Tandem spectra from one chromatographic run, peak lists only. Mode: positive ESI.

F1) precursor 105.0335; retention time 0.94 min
below 5%: 87.0062
above 20% of base peak: 105.0330

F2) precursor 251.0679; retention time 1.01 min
below 5%: 82.0370 105.0335 123.0449 129.1376 129.9792 133.0182 153.0487 155.0378 177.0658 192.0396 202.0782 204.0815 205.0844 216.0435 220.1243
5-20%: 136.0630 203.0625
above 20% of base peak: 251.0687

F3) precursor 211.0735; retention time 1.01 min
5-20%: 84.0551 84.9611 101.0249 116.0173 126.0106 127.0121 142.0767 148.0450 148.0771 151.0457 153.0118 159.1159 160.0795 176.0424 185.0418 194.0514 206.0301
above 20% of base peak: 211.0773

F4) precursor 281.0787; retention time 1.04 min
5-20%: 85.0302 101.0576 103.0769 105.0308 118.0950 134.0817 145.0466 167.0726 175.0594 203.0549 220.1284 221.0449 231.0881 247.0782 249.0987 259.0109 259.0768
above 20% of base peak: 281.0805

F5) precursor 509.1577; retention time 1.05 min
below 5%: 205.0980 229.0840 243.0484 260.1010 300.0958 311.1123 337.0617
5-20%: 242.1022 252.0713 259.0965 269.0807 282.0840 289.0866 299.0910
above 20% of base peak: 251.0668 281.0796

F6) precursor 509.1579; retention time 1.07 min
below 5%: 175.0416 227.0909 260.1004 283.0786 287.0816 300.1013 349.0906
5-20%: 105.0328 242.0999 252.0677 259.1014 269.0829 299.0900 311.1204 337.0495
above 20% of base peak: 251.0689 281.0788 282.0842

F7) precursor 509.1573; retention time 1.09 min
below 5%: 120.0830 121.0288 121.0643 151.0404 260.1273 269.0778 311.1030 353.0716
5-20%: 185.0415 227.0895 229.0873 242.0999 252.0756 282.0838 289.0909 299.0908
above 20% of base peak: 251.0684 281.0789

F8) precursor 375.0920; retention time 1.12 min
below 5%: 85.0293 97.0287 105.0372 109.0286 119.0489 151.0379 164.0437 169.0522 219.0516 373.1756
5-20%: 128.0431 147.0445 163.0384 195.1250 373.1104
above 20% of base peak: 127.0388 289.0553 375.0897

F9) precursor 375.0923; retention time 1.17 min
below 5%: 145.0510 147.0445 195.1233 245.0646 373.1779
5-20%: 128.0422 163.0399 289.0543 373.1080
above 20% of base peak: 127.0387 375.0909

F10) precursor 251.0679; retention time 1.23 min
5-20%: 113.0582 131.0752 136.0539 145.0287 158.0214 159.0381 160.0710 176.0641 177.0371 207.1120 209.0802 217.0621 239.0622 240.1075 244.1686
above 20% of base peak: 97.0272 163.0374 251.0669

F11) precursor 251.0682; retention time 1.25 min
5-20%: 84.0512 103.0375 105.0317 106.0428 117.0688 127.0369 157.0196 163.0741 176.0212 186.1271 188.1041 190.0567 204.0297 213.1423 218.0350 234.1324
above 20% of base peak: 145.0628 251.0681

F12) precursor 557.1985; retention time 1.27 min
below 5%: 132.0811 144.0819 159.0930
5-20%: 189.0738 206.1019 289.0911 555.1298
above 20% of base peak: 146.0600 188.0708 205.0984

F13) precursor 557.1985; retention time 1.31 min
below 5%: 144.0802 159.0920 555.1356
5-20%: 189.0742 206.1002 289.0904
above 20% of base peak: 146.0596 188.0707 205.0974

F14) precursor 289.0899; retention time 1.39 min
5-20%: 81.0336 109.0279 128.0422 170.0915 186.1168 201.0545 202.0871 230.0956 231.0555 236.0901 243.0500 248.9933 267.0016 270.0437 271.0813
above 20% of base peak: 127.0383 229.0886 289.0901

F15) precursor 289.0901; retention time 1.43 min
below 5%: 98.9755 118.0772 145.0481 149.0206 150.0551 186.1151 237.0949 251.0700 270.0411 271.0821 272.2033 287.1375
5-20%: 200.0712 229.0848 230.0903 230.1151 236.0914
above 20% of base peak: 289.0899

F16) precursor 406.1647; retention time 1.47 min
5-20%: 117.0336 127.0396 145.0291 145.0489 149.0593 160.0764 162.0241 162.0553 163.0636 174.0984 178.0571 179.0521 199.0354 211.1329 233.0275
above 20% of base peak: 177.0549 259.1125 406.1668

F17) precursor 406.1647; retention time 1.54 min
5-20%: 116.0168 127.0390 145.0289 156.0844 156.1001 162.0232 174.0941 178.0601 179.0507 216.0713 246.1107 260.1138 331.1373 388.2704
above 20% of base peak: 162.0561 177.0548 259.1115 406.1658

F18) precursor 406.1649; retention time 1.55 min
5-20%: 116.0168 127.0369 145.0284 145.0491 156.0841 157.0669 162.0230 162.0551 174.0954 179.0477 216.0700 260.1136 261.1022 331.1336 388.2722
above 20% of base peak: 177.0560 259.1115 406.1653

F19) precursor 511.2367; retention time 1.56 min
below 5%: 109.0279 145.0268 165.0956 167.0898 218.1186 261.1004 264.1196 282.0755 352.1725 353.0883
5-20%: 177.0549 217.0508 251.0699 299.0890 349.1836 509.2438
above 20% of base peak: 281.0816 511.2358

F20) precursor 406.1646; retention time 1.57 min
below 5%: 116.0158 127.0387 157.0708 162.0557 216.0662
5-20%: 156.0854 162.0219 174.0962 177.0554 179.0483 260.1144 261.1088 277.1212 313.1223 331.1321 388.2710
above 20% of base peak: 259.1116 406.1655

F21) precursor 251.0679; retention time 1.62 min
5-20%: 88.0430 98.9768 107.0502 109.0695 127.0377 131.0451 131.0811 139.0812 149.0789 169.0118 177.0521 179.0774 206.0819 215.0302 234.0738 234.1069
above 20% of base peak: 93.0696 251.0690

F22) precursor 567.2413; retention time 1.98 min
below 5%: 227.1635 277.1263
5-20%: 127.0394 230.0914 260.1205 284.1150 299.1175 302.1259 313.0695 319.1409 379.1672 421.1748 463.1938 482.2069
above 20% of base peak: 259.1194 439.1843 481.2035 567.2415

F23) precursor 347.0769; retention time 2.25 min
5-20%: 125.0590 128.0578 139.1080 151.0409 178.0834 187.0404 190.0605 224.1167 227.1666 303.0723 306.0985 333.0591
above 20% of base peak: 166.1055 260.0593 301.0340 332.0522 345.2394 347.0760

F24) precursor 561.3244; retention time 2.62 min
below 5%: 145.0288 175.0415 203.0526 309.0792 379.2498 397.0894 415.1053 559.2354
5-20%: 177.0546 207.0636 283.0600 313.0714 337.0736 373.1851 381.2587 433.1121
above 20% of base peak: 559.3090 561.3253

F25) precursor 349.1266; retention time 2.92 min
5-20%: 93.0502 119.0469 121.1026 127.0004 139.0360 151.0757 164.0710 177.0544 182.0773 187.0705 207.0656 262.2137 295.2283 331.1904 332.0523 347.0749
above 20% of base peak: 245.1154 349.1298

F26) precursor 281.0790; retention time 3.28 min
5-20%: 83.0844 85.0287 91.0544 138.1031 148.9705 150.0643 165.1263 177.1221 207.0799 250.0737 261.1073 272.1463
above 20% of base peak: 83.0469 130.0643 155.0913 258.1506 263.1389 281.0805

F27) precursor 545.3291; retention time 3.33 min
below 5%: 127.0388 147.0449 235.1707
5-20%: 207.0651 258.0508 302.0729 365.2663 543.2388
above 20% of base peak: 286.0465 301.0718 543.3164 545.3315

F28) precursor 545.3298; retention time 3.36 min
below 5%: 147.1168 177.0565 217.1572 259.0545 287.0502 499.2525
5-20%: 127.0381 207.0665 229.0829 258.0538 302.0729 363.2499 365.2639 543.2385
above 20% of base peak: 286.0485 301.0713 543.3134 545.3300

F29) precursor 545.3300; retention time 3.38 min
below 5%: 127.0368 145.1028 147.0796 173.0942 177.0567 203.0496 251.1243 258.0562 287.0515 366.2589
5-20%: 207.0656 286.0472 302.0745 365.2680 543.2373
above 20% of base peak: 301.0714 543.3141 545.3276

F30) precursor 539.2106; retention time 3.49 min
below 5%: 207.0671 273.1458 282.0839 369.1554 394.1531 436.1663 450.1831 536.2140 537.1813 537.2751
5-20%: 167.0379 281.0794 393.1559 435.1617 454.1769 537.2382
above 20% of base peak: 453.1742 539.2113

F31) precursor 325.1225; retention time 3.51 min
5-20%: 81.0705 155.0872 163.0760 173.0602 194.0746 211.0728 222.0699 227.0722 229.0524 265.0901 266.0904 278.0561 285.1111 293.0801 297.1085
above 20% of base peak: 239.0725 271.0920 325.1261

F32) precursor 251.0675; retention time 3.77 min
5-20%: 112.0103 127.0436 129.0179 133.0624 145.0272 156.0346 160.9882 161.1338 162.1333 207.1387 215.1072 215.1403
above 20% of base peak: 105.0358 109.0650 145.1031 163.1190 233.1115 251.0657

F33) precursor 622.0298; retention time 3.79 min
below 5%: 137.1341 149.0972 165.0903 208.0706 475.9962
5-20%: 95.0855 127.0368 147.1148 201.1651 207.0685 227.9276 245.9357 319.2276 483.3018 540.0121 583.3008 619.2606
above 20% of base peak: 622.0269

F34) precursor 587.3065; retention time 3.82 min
above 20% of base peak: 85.0295 121.1003 127.0384 145.0497 161.1372 175.0400 193.0474 201.1662 207.0636 219.1778 237.1856 289.0531 303.2324 311.1517 323.2257 369.1622 585.1584 585.2877

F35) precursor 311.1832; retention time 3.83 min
below 5%: 79.0553 81.0701 95.0444 121.1040 132.0443 137.0623 175.0938 184.8991 207.0660 219.0150 229.0975 257.0815 263.7297 278.0734 301.0906 309.1334
5-20%: 134.0601
above 20% of base peak: 311.1830

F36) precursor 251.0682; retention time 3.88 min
5-20%: 85.0262 123.1132 127.0724 128.0625 140.9851 148.1112 160.0726 163.9783 164.8083 165.0818 175.0985 193.1181 205.0841 225.0870 231.0891 249.2241
above 20% of base peak: 115.0401 165.0540

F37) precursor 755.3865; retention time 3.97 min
below 5%: 443.3141 471.3120 508.3351
5-20%: 166.0949 337.2383 490.3256 507.3327
above 20% of base peak: 165.0915 489.3223

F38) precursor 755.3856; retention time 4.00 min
below 5%: 232.1468 376.1493 444.1398 471.3177 508.3423 751.3823
5-20%: 131.0867 137.0954 166.0934 177.0542 207.0659 337.2367 490.3223 507.3392 709.4034 753.3762
above 20% of base peak: 165.0910 489.3192

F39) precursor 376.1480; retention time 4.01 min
5-20%: 119.0847 135.1164 160.0275 162.0654 176.1159 259.0553 276.0868 297.2932 312.1213 317.1041 345.0642 353.1789 359.0706 360.0772 365.1752
above 20% of base peak: 99.0422 130.0645 376.1500

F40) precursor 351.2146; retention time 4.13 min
below 5%: 85.0251 99.0424 115.0722 116.9885 123.0537 124.0763 131.0896 137.1297 175.1131 179.0868 188.1095 207.0645 238.0237 244.2328 314.1938
5-20%: 109.1045 349.1429
above 20% of base peak: 351.2146

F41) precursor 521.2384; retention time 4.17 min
below 5%: 135.0472 191.0733
5-20%: 133.0277 151.0402 159.0816 173.1007 175.0776 185.0985 239.1410 256.1404 259.0952 273.1467 297.1479 381.1760 399.1847 418.1982
above 20% of base peak: 255.1394 417.1920

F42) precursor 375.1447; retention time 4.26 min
5-20%: 77.0054 108.0916 119.0836 121.0623 150.0311 181.0147 212.0584 216.0816 249.0773 322.1209 325.1293 345.0516 373.1576 373.2553
above 20% of base peak: 191.0723 211.0612 244.0952 375.1408

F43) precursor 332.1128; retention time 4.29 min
below 5%: 217.0375 231.0536 242.0423 245.0424 261.0594 270.0384 299.0811
5-20%: 214.0488 256.0624 259.0477 274.0698 301.0366 318.0931
above 20% of base peak: 260.0551 302.0650 316.0573 317.0892 332.1128

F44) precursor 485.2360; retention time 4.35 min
below 5%: 145.0624 147.1166 161.0623 173.0974 189.0633 203.1808 217.0888 221.1900 273.0599 274.0711 340.1823 401.1992
5-20%: 229.0852 235.1709 259.0991
above 20% of base peak: 399.2003 400.2053 485.2346

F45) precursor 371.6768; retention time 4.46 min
below 5%: 200.0405 202.0891 221.1129 285.1438 298.1506 299.1359 317.0670 327.6521 328.1501 342.0694 350.1640 359.0753
5-20%: 271.0593 286.0832 314.0834 349.6630 360.0865
above 20% of base peak: 371.6768

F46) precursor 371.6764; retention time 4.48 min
5-20%: 200.0470 213.0519 215.0762 258.0501 272.0720 314.1600 328.1468 343.0770
above 20% of base peak: 165.0541 253.0455 270.0477 271.0605 286.0822 314.0789 342.0742 359.0772 360.0865 371.6768

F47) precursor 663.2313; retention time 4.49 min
5-20%: 145.0287 304.1321 445.1871 470.1530 472.1665 497.1439 498.1528 502.1848 526.1851 530.1775 530.2228 619.2278 646.2222
above 20% of base peak: 177.0555 617.2234 618.2269 645.2250 663.2330

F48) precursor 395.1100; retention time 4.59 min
above 20% of base peak: 98.9750 99.0429 127.0384 145.0533 155.0698 160.0382 163.0751 209.0863 231.0549 249.1694 261.1480 262.1322 319.1255 344.1341 365.0645 366.1632 386.1140 393.3076

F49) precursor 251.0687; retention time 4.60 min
5-20%: 95.0442 125.0956 127.0459 135.0819 135.1159 137.1382 161.0929 238.0830
above 20% of base peak: 81.0691 107.0843 109.1027 111.0433 123.1137 189.1631 217.1609 219.1013 235.1684 251.0691

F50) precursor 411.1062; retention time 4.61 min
5-20%: 123.1150 134.1038 208.0683 215.1029 222.0952 229.0813 237.0419 253.1198 253.1768 290.1830 331.0242 367.1275 403.1830 409.0761
above 20% of base peak: 355.1824 381.0577 381.0764 411.1022

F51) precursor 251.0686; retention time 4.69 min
5-20%: 83.0083 95.0137 98.9737 107.0866 109.0656 118.0730 144.0876 145.0992 184.0178 193.0876 193.1186 196.1262 205.0917 219.0378 230.0100 247.0892
above 20% of base peak: 133.0997 251.0671

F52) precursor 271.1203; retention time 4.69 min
5-20%: 109.0659 141.0828 161.1332 168.0493 181.0875 183.1042 197.0606 202.0552 231.1126 252.1366 253.1814 258.0547
above 20% of base peak: 119.0865 137.0580 155.0731 155.1089 211.0955 257.0685

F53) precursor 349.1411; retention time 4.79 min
5-20%: 81.0676 85.0597 120.0876 123.0540 135.0410 140.0792 147.1093 189.0988 193.1366 215.1812 221.1664 277.1736 282.0403 282.0921 328.0997 347.0806 347.1208
above 20% of base peak: 349.1457

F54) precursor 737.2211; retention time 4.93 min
below 5%: 165.0907 380.0854 397.1242
5-20%: 335.0536 366.1052 396.1136
above 20% of base peak: 365.1006 395.1117

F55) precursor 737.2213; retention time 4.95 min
below 5%: 278.1669 423.1369 471.3455
5-20%: 81.0322 133.0974 165.0889 171.1195 235.0604 335.0507 349.1499 366.1028 397.0959 397.2355 411.1089 637.2565
above 20% of base peak: 365.0998 395.1115 396.1152

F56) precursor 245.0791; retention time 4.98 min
below 5%: 132.0479 158.9962 160.0524 203.0723
5-20%: 109.0986 119.0484 124.0886 155.0609 169.0843 177.0223 190.0561 201.0245 203.1079 229.0850 243.1010
above 20% of base peak: 131.0484 189.0559 245.0804

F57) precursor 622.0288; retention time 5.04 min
below 5%: 227.9229 309.9533 331.9586 369.2562 393.9674 398.1830 420.1830 461.2876 558.0080
5-20%: 113.0545 265.9808 304.1038 367.0797 395.1087 476.0008 540.0012 620.3170
above 20% of base peak: 622.0298

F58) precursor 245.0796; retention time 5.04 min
5-20%: 86.0946 124.0901 125.0580 153.0578 161.0611 173.0591 179.0654 199.1106 202.0534 214.0541 217.0409 227.1846 241.0407
above 20% of base peak: 131.0534 159.0463 189.0543 190.0603 245.0835

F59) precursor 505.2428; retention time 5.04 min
above 20% of base peak: 128.0636 161.0963 187.0750 206.0194 215.0742 221.1552 229.0858 251.0686 251.1282 259.0988 281.0782 299.1713 377.1724 385.1982 392.1289 495.6877 503.2300 503.2802

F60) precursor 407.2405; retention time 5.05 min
below 5%: 148.0548 165.0199 180.0405 183.0286 193.0161 208.0351 227.0552 291.1578 347.0760 367.0806
5-20%: 212.0256 242.0715 375.0677
above 20% of base peak: 211.0238 226.0459 241.0707 405.1559 407.2382

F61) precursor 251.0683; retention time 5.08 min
5-20%: 119.0865 121.0664 121.1010 123.0802 126.0060 149.0111 154.0522 169.1270 173.0157 173.1018 210.0144 210.0352 239.0475 240.0682
above 20% of base peak: 96.0878 219.0458 249.0712 251.0691

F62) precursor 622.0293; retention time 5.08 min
below 5%: 179.0702 197.1151 228.9117 357.1857 413.1696 461.2983 538.1978 583.3228
5-20%: 81.0689 139.1527 147.1202 247.1746 281.0758 367.0782 395.0981 477.9884 540.0079
above 20% of base peak: 622.0278

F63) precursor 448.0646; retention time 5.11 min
below 5%: 282.0810
5-20%: 165.9773 195.0155 196.0057
above 20% of base peak: 194.0096 281.0779 448.0618

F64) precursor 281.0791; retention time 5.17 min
5-20%: 85.9694 112.9911 128.0435 131.0004 139.1123 177.0493 181.0469 206.0916 217.0649 223.0903 236.1437 239.0974 245.2164 246.1185 258.1067 265.1374
above 20% of base peak: 222.0884 281.0815

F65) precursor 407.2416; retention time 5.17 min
below 5%: 133.1054 139.0077 163.1521 170.0282 176.1129 195.0784 219.1027 227.1211 229.1906 388.1377 390.0850 404.6733 405.2255
5-20%: 241.0735 251.0691 367.0815 375.0696
above 20% of base peak: 407.2412

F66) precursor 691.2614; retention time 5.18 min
5-20%: 497.1823 498.1843 512.1638 513.1792 514.1716 523.1646 524.1989 525.1790 530.2161 551.1910 555.1842 573.1949 617.2316 618.2283 641.2251 645.2159 646.2240
above 20% of base peak: 691.2594

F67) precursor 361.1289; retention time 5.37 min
below 5%: 153.0174 155.0090 160.0308 164.0103 192.0717 212.0377 216.0137
5-20%: 161.0562 164.0760 165.0934 198.0471 227.0737 326.0770 359.1063
above 20% of base peak: 182.0202 191.0722 197.0446 361.1311

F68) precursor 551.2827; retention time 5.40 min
below 5%: 119.0847 130.0404 153.0658 185.0399 188.0999 215.1391 245.1040 259.0839 286.1070 325.2100 331.0963 351.2502 420.1229 437.2253 486.1585 515.2400 548.2961
above 20% of base peak: 551.2823

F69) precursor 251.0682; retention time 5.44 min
5-20%: 123.1196 124.0183 125.0957 134.0642 159.1189 175.1116 183.0654 195.1391 209.1156 219.0255 221.0462 227.1083 228.0430 229.0082 230.9622 233.7381 249.1665
above 20% of base peak: 251.0697

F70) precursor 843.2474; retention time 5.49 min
below 5%: 426.0889 457.1413
5-20%: 411.1066
above 20% of base peak: 425.0854 440.1086 455.1330 456.1360

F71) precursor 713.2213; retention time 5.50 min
below 5%: 115.0373 121.0982 133.1027 147.1159 165.0923 317.2135 565.2394 711.3639 711.4073
5-20%: 323.1528 426.0896 440.1118 441.1136 457.1406 607.2520
above 20% of base peak: 425.0859 455.1298 456.1386

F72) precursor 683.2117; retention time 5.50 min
below 5%: 141.0911 157.0985 259.0794 270.1288 369.1408 411.0997 427.0990 441.1173 570.2160 666.2037
5-20%: 159.1183 425.0829 425.1173 426.0865 440.1085 457.1348
above 20% of base peak: 455.1317 456.1342

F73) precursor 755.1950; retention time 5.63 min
below 5%: 333.2032
5-20%: 365.0646 366.0644 379.2453 380.0858 382.0979 397.0867 397.1164
above 20% of base peak: 381.0955 395.1113 396.1148

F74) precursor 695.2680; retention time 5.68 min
below 5%: 366.0660
5-20%: 324.1500 380.0858 396.1135
above 20% of base peak: 323.1471 365.0638 395.1110

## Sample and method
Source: Citrus sinensis
Acquired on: maXis 4G
Preparation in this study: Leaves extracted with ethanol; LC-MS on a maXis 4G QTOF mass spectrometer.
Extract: ethanol
Material: leaf
Method: maXis 4G LC-MS
Data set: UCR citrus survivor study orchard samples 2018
